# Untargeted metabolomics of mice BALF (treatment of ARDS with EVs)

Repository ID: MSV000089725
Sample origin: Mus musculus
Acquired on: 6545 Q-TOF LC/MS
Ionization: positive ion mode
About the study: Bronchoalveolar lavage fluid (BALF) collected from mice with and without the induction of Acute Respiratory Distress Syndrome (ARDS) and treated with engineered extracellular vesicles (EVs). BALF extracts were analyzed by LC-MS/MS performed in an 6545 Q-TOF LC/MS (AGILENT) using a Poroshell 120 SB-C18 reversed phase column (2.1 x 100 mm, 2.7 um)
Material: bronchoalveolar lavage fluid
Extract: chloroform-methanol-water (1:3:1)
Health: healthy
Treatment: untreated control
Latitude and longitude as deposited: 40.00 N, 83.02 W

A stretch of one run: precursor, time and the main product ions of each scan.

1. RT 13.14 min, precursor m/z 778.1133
m/z|intensité [%]
689.384|2
746.753|1
762.881|1
774.148|2
774.622|2
774.896|2
775.265|1
775.500|1
776.174|2
776.361|2
776.494|1
778.112|100

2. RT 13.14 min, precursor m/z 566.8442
m/z|intensité [%]
102.068|3
168.102|2
177.090|1
177.113|3
178.116|2
212.135|2
221.117|2
221.137|1
222.142|1
243.151|2
265.168|2
279.840|2
287.182|1
309.190|3
375.235|2
386.214|2
397.237|1
441.271|2
484.296|1
551.595|1
563.949|1
566.842|100

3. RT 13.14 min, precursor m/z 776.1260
m/z|intensité [%]
115.056|1
166.091|1
566.846|1
634.068|2
709.425|1
711.723|2
724.499|2
735.278|1
751.952|2
755.774|1
756.388|1
770.107|2
771.696|2
772.658|2
772.733|2
773.857|2
773.914|1
774.585|2
776.126|100

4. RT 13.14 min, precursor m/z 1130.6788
m/z|intensité [%]
117.087|1
133.085|1
210.115|1
831.434|1
953.486|1
1130.678|100

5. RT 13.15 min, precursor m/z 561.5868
m/z|intensité [%]
89.060|2
133.087|3
177.111|2
199.126|2
210.123|2
221.141|1
243.119|1
243.150|3
287.170|2
331.190|1
336.933|1
353.191|3
360.884|2
421.249|1
426.911|1
446.753|1
507.292|1
522.310|1
539.307|1
547.337|1
556.587|1
561.584|100

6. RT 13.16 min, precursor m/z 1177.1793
m/z|intensité [%]
970.873|1
1127.476|1
1174.064|1
1174.138|1
1174.676|1
1175.417|1
1177.182|100

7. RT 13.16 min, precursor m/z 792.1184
m/z|intensité [%]
373.706|1
448.989|1
606.351|1
669.922|1
681.166|1
735.442|1
740.222|2
758.606|2
758.946|2
763.112|1
786.366|2
787.951|2
789.300|1
792.121|100

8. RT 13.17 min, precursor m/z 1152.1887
m/z|intensité [%]
569.909|1
1083.906|1
1140.870|3
1140.987|1
1142.164|2
1147.705|3
1148.700|3
1149.624|3
1150.586|2
1150.625|2
1152.190|100

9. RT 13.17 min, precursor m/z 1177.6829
m/z|intensité [%]
992.741|2
1173.150|2
1175.615|2
1177.683|100

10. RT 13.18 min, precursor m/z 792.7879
m/z|intensité [%]
592.764|1
619.358|1
686.556|1
739.242|1
752.463|1
788.740|2
788.876|1
790.098|2
790.815|4
790.982|2
792.787|100

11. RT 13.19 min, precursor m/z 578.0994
m/z|intensité [%]
117.069|1
117.086|1
133.086|4
146.096|2
221.135|1
265.167|2
272.832|1
287.178|1
309.196|1
312.187|1
353.214|1
353.909|2
363.201|1
376.236|2
397.240|2
397.749|2
456.279|1
485.296|1
506.804|1
529.651|1
567.207|1
578.103|100

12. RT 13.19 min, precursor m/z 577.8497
m/z|intensité [%]
89.060|4
133.085|6
161.115|1
199.121|1
243.150|3
265.163|6
307.156|1
322.204|2
331.206|2
461.427|2
470.949|2
499.976|2
500.308|3
508.284|2
522.548|3
529.993|2
557.306|2
565.806|2
573.092|2
575.901|4
577.846|100

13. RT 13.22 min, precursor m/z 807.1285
m/z|intensité [%]
632.343|1
705.980|1
746.504|1
775.346|2
778.159|1
782.532|1
785.451|1
792.433|2
798.106|1
801.831|1
802.052|3
803.114|2
803.560|1
804.918|2
805.565|1
807.129|100

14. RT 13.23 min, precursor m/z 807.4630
m/z|intensité [%]
133.099|2
223.746|1
302.177|2
710.435|1
727.499|3
731.748|1
740.090|2
745.617|3
758.747|1
769.494|1
775.339|3
788.666|3
792.064|2
792.776|2
796.251|3
797.089|1
799.607|3
801.798|3
801.863|4
805.240|3
805.404|1
807.463|100

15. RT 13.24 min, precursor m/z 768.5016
m/z|intensité [%]
113.060|4
255.166|6
525.321|24
718.435|6
733.179|7
740.744|7
741.348|6
749.520|7
751.421|4
751.622|7
758.237|4
759.432|7
761.690|6
763.344|7
763.838|3
765.355|7
765.538|7
766.262|7
766.411|4
766.773|7
766.853|7
768.504|100

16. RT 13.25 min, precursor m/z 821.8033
m/z|intensité [%]
247.134|1
681.058|1
694.603|1
719.934|1
727.044|1
731.760|1
736.769|1
741.228|2
746.894|1
796.161|2
803.961|1
806.420|1
816.375|2
817.713|2
818.030|2
818.450|2
819.677|2
819.785|2
820.070|3
820.121|3
820.238|1
821.803|100

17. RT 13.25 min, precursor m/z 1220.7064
m/z|intensité [%]
583.808|1
726.325|1
1118.316|1
1206.152|1
1207.046|2
1218.457|5
1218.638|1
1220.704|100

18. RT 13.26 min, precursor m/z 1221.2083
m/z|intensité [%]
1037.223|2
1208.343|2
1216.274|1
1218.366|2
1218.985|2
1219.069|1
1219.642|2
1221.207|100

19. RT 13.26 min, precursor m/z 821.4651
m/z|intensité [%]
101.059|1
552.842|1
644.348|3
684.046|1
763.353|3
791.489|1
794.811|3
801.472|3
802.624|1
807.086|2
809.003|1
811.930|1
812.656|2
813.922|2
815.990|3
817.367|3
819.222|4
819.319|4
819.423|1
819.581|3
819.951|4
821.471|100

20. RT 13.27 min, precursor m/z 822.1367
m/z|intensité [%]
464.281|1
594.309|1
666.702|4
723.116|2
723.522|4
740.488|2
751.276|1
778.045|4
791.065|4
793.059|1
800.671|4
811.129|3
814.371|4
817.297|4
817.795|4
818.589|4
819.619|4
820.067|4
820.177|4
820.279|1
820.417|7
822.138|100

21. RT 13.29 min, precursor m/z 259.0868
m/z|intensité [%]
207.246|1
217.136|7
217.165|2
228.190|11
259.086|100

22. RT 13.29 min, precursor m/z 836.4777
m/z|intensité [%]
758.383|2
790.234|2
795.513|2
804.587|2
821.396|2
822.742|2
825.950|2
826.776|2
827.388|2
828.423|2
831.330|3
831.565|2
832.710|2
832.971|3
833.072|3
833.286|3
833.639|4
833.776|3
833.905|2
834.335|3
834.684|5
836.477|100

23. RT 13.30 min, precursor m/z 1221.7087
m/z|intensité [%]
174.853|3
968.380|1
1214.540|1
1215.251|1
1218.216|2
1219.140|6
1221.710|100

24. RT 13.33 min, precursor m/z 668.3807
m/z|intensité [%]
117.090|2
282.204|14
409.163|92
668.379|100

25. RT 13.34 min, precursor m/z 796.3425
m/z|intensité [%]
409.165|19
410.166|20
411.176|1
657.342|1
675.755|1
680.908|1
681.213|1
775.268|1
783.511|1
783.984|1
786.310|1
793.048|1
793.611|1
793.677|1
794.312|1
796.341|100

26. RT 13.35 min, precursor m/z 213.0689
m/z|intensité [%]
55.019|3
57.031|1
105.069|1
121.063|6
122.017|1
129.028|6
140.988|2
153.039|15
156.001|4
213.069|100

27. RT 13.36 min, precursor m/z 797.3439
m/z|intensité [%]
114.970|2
409.163|5
410.167|17
411.169|11
411.210|2
412.162|1
627.378|1
728.192|3
744.489|2
783.483|3
783.610|1
787.004|2
789.119|1
793.190|1
793.958|1
795.593|3
797.344|100

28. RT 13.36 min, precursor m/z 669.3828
m/z|intensité [%]
282.210|7
283.214|2
409.164|26
410.167|59
545.061|6
645.318|2
665.323|1
669.382|100

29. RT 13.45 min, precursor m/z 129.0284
m/z|intensité [%]
76.998|7
78.006|6
84.960|13
85.011|3
85.023|2
85.097|1
97.004|17
100.930|11
109.026|10
111.114|3
127.030|1
129.031|100

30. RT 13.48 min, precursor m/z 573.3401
m/z|intensité [%]
177.112|2
221.143|3
309.187|1
342.788|1
381.251|3
473.287|1
518.005|1
518.773|1
519.366|1
541.060|1
541.091|4
549.653|1
551.177|1
554.996|1
563.708|4
569.307|2
573.340|100

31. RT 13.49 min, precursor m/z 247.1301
m/z|intensité [%]
98.974|4
175.151|3
183.071|8
189.055|2
191.080|2
214.922|22
215.052|2
215.097|32
228.881|5
229.009|2
247.131|100

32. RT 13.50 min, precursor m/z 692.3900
m/z|intensité [%]
73.025|3
166.969|3
257.826|2
329.205|2
560.707|3
593.931|6
613.185|2
635.192|6
635.281|2
673.087|3
680.616|4
682.215|6
684.974|6
687.415|6
688.016|4
688.382|4
689.058|6
689.298|6
689.873|6
690.692|6
690.837|6
692.394|100

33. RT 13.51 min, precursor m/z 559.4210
m/z|intensité [%]
146.095|2
219.133|1
229.147|1
244.175|2
302.174|4
325.159|1
355.213|1
487.987|1
508.842|1
527.368|2
542.023|1
544.030|1
549.438|3
550.091|1
552.399|2
559.420|100

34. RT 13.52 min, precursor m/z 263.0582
m/z|intensité [%]
69.070|1
157.894|2
184.993|2
198.941|3
200.103|1
230.885|2
230.965|3
231.066|5
231.084|3
231.148|2
263.059|100

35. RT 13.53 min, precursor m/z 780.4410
m/z|intensité [%]
402.705|4
671.331|5
701.351|5
710.745|5
715.383|5
731.615|5
750.561|5
760.887|5
767.646|5
772.128|4
772.795|5
773.591|5
774.441|5
775.948|4
776.193|5
776.629|5
776.894|5
777.246|7
777.915|9
778.109|5
778.529|11
780.442|100

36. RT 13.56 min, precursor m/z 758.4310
m/z|intensité [%]
83.047|4
637.503|5
640.887|4
705.206|5
709.482|6
720.660|5
743.826|5
750.896|4
751.766|4
754.661|5
754.943|5
755.076|9
755.788|6
755.879|6
755.985|6
756.204|9
756.337|6
756.492|6
756.602|17
756.828|6
756.885|8
758.433|100

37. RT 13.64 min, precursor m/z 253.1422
m/z|intensité [%]
79.054|30
80.950|19
84.956|36
137.057|34
145.096|30
147.116|28
169.086|18
188.911|96
188.951|7
205.964|17
207.068|5
216.950|54
235.117|29
236.163|19
253.143|100

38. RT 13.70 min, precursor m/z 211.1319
m/z|intensité [%]
55.056|44
56.046|46
69.070|93
108.963|69
108.988|8
119.049|11
120.120|11
122.911|22
122.930|4
134.961|52
144.935|32
149.006|58
178.961|100
179.146|16
192.937|23
193.163|37

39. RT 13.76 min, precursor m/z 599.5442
m/z|intensité [%]
79.054|4
87.044|4
89.060|8
97.067|3
105.070|3
114.073|4
123.076|3
124.081|5
133.098|7
194.965|3
234.119|3
256.260|3
281.264|12
282.261|100
297.257|5
300.270|6
326.287|24
351.822|3
507.246|3
561.660|5
562.075|3
581.531|4

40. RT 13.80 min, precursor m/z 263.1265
m/z|intensité [%]
58.066|44
80.945|18
84.956|8
92.042|6
119.082|35
121.032|6
124.937|68
124.987|3
161.134|71
161.200|3
186.901|100
198.943|53
198.973|27
210.917|33
212.918|30
216.997|52
219.157|10
226.957|3
263.126|60

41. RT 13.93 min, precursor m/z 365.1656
m/z|intensité [%]
65.020|5
88.977|12
116.054|6
174.066|9
181.055|10
201.077|10
221.014|18
241.049|5
255.021|13
255.104|14
259.065|6
263.085|10
271.138|92
276.061|7
277.073|21
287.198|5
314.944|16
333.140|100
333.200|9
347.157|3
347.215|4
347.294|3

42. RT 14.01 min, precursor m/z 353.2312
m/z|intensité [%]
71.048|2
73.031|10
106.988|8
107.047|6
109.100|2
170.154|4
184.073|2
194.971|2
209.082|12
216.978|5
218.959|8
224.877|3
282.961|2
284.868|3
292.045|5
292.992|6
296.966|2
317.206|2
320.936|3
321.114|4
321.206|5
353.231|100

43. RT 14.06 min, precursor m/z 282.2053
m/z|intensité [%]
57.070|58
80.943|5
136.084|30
136.145|2
162.919|32
162.944|3
212.946|42
213.009|3
232.901|7
264.012|34
264.044|5
264.095|2
282.205|100

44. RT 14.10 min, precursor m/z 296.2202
m/z|intensité [%]
58.960|6
84.962|4
99.078|3
100.086|3
101.023|5
116.058|4
180.153|2
184.206|3
197.169|2
199.955|3
206.120|5
216.935|4
218.928|8
222.105|5
230.872|2
234.028|3
241.973|3
250.132|7
264.193|100
264.875|7
278.145|7
296.220|27

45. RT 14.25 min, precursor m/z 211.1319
m/z|intensité [%]
80.947|64
84.956|18
96.937|100
96.974|3
98.983|18
118.961|23
120.979|28
134.965|45
179.055|51
192.939|36
193.208|17

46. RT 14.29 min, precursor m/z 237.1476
m/z|intensité [%]
79.051|40
84.960|96
87.981|63
93.069|37
101.060|56
107.089|47
109.099|32
130.890|60
138.093|18
160.894|19
160.993|28
161.098|55
161.131|20
163.147|20
172.957|39
190.941|42
193.009|23
204.888|100
205.097|32
207.063|25
218.994|30
237.146|35

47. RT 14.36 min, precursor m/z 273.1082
m/z|intensité [%]
59.048|31
67.052|29
71.088|90
84.959|100
86.975|20
91.056|39
114.971|25
160.971|40
164.893|43
174.958|14
181.152|39
190.964|31
195.144|49
208.954|12
209.079|12
211.174|10
211.979|56
226.901|69
234.897|40
241.036|56
256.260|62
256.286|14

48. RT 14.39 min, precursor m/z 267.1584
m/z|intensité [%]
98.983|23
101.009|59
113.097|90
152.107|100
162.944|100
162.970|7
162.992|8
179.071|8
188.970|41
193.120|59
216.935|62
229.062|45
230.916|19
231.017|54
248.963|64

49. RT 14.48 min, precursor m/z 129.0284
m/z|intensité [%]
84.957|6
85.024|11
96.935|3
97.004|21
100.934|7
100.953|2
109.022|6
129.030|100

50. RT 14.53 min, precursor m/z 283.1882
m/z|intensité [%]
67.014|26
69.069|76
79.060|32
80.949|20
97.105|30
99.077|18
103.074|26
114.986|23
116.032|64
139.113|39
155.069|18
200.900|42
210.116|67
223.088|30
232.960|29
233.135|42
233.968|41
251.159|100
252.147|19
257.927|51
265.175|70
283.186|53

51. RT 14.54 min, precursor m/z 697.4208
m/z|intensité [%]
147.103|1
191.123|2
445.929|1
523.255|1
531.340|2
537.986|2
552.031|5
608.774|3
665.576|1
668.771|1
669.452|1
675.129|1
681.837|4
683.380|1
685.430|2
688.157|1
689.887|3
691.990|1
692.648|1
692.689|2
695.473|1
697.421|100

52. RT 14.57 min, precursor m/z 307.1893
m/z|intensité [%]
59.051|5
88.978|5
97.102|7
159.041|4
160.993|30
179.072|8
205.020|5
209.047|5
214.964|6
225.075|5
225.135|12
233.008|10
239.146|13
239.993|4
251.021|6
258.989|5
261.130|7
269.859|6
269.964|9
271.145|13
289.198|5
307.188|100

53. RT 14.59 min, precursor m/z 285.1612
m/z|intensité [%]
83.084|5
92.050|6
107.045|2
121.102|2
127.110|2
183.093|64
205.061|2
210.081|12
211.087|100
223.095|5
234.906|3
242.108|2
249.183|2
253.113|3
253.140|9

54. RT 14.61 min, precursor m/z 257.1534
m/z|intensité [%]
71.087|31
80.947|20
84.960|84
93.063|6
95.082|36
98.107|31
105.035|59
115.053|17
123.118|28
127.015|9
135.079|100
135.960|5
151.144|21
160.915|6
178.950|9
178.965|4
186.874|58
192.932|5
206.929|11
211.098|13
222.006|13
224.911|26

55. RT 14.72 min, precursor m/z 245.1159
m/z|intensité [%]
71.085|5
74.070|32
81.069|29
82.073|42
84.958|71
84.990|4
95.083|35
97.062|38
110.105|100
119.084|81
121.101|89
121.140|6
122.106|42
143.014|20
154.127|6
167.086|15
180.878|51
180.922|5
181.106|40
197.023|25
226.903|23
245.113|48

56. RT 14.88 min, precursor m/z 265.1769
m/z|intensité [%]
56.963|58
62.980|48
71.050|43
83.050|26
84.961|7
139.040|39
165.100|14
167.109|19
191.111|25
201.016|10
201.910|3
233.056|6
265.178|100

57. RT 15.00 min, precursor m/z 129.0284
m/z|intensité [%]
67.055|6
68.983|12
70.979|5
76.997|6
79.012|9
83.007|8
84.963|11
97.004|100
97.039|3
100.932|4
109.024|4
115.012|4

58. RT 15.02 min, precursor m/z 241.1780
m/z|intensité [%]
81.031|100
83.085|4
95.086|5
110.069|15
153.087|15
209.951|3
224.877|3

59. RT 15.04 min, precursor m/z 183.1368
m/z|intensité [%]
57.068|39
77.036|21
102.928|9
106.977|31
108.962|3
117.036|39
118.918|74
120.060|8
123.044|36
131.035|19
132.979|100
135.003|40
136.896|50
136.930|99
145.020|17
150.962|32
168.975|52
183.135|35

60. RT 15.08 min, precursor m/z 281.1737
m/z|intensité [%]
62.956|3
85.030|62
85.055|5
87.044|12
90.975|37
193.196|9
217.107|22
219.953|22
230.967|75
235.014|27
237.097|60
237.136|4
237.169|3
248.988|45
249.134|54
249.186|100
264.212|13
281.172|49

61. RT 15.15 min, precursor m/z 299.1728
m/z|intensité [%]
85.097|5
92.049|3
177.091|5
183.092|41
210.077|4
211.088|100
211.255|2
235.035|8
241.194|3
253.133|13

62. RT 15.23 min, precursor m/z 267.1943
m/z|intensité [%]
83.083|61
87.042|84
98.978|58
121.101|16
132.970|50
144.939|37
149.135|15
151.071|18
184.071|100
184.101|17
188.972|31
200.966|25
202.985|22
203.003|8
204.926|55
207.139|37
212.928|13
222.939|33
237.977|5
267.191|25

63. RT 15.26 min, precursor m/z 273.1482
m/z|intensité [%]
71.086|29
80.054|100
95.087|52
139.110|79
149.915|10
164.874|13
182.919|15
183.046|78
202.960|23
208.995|69
209.073|3
209.119|14
231.046|19
255.247|8
256.197|24
261.082|43
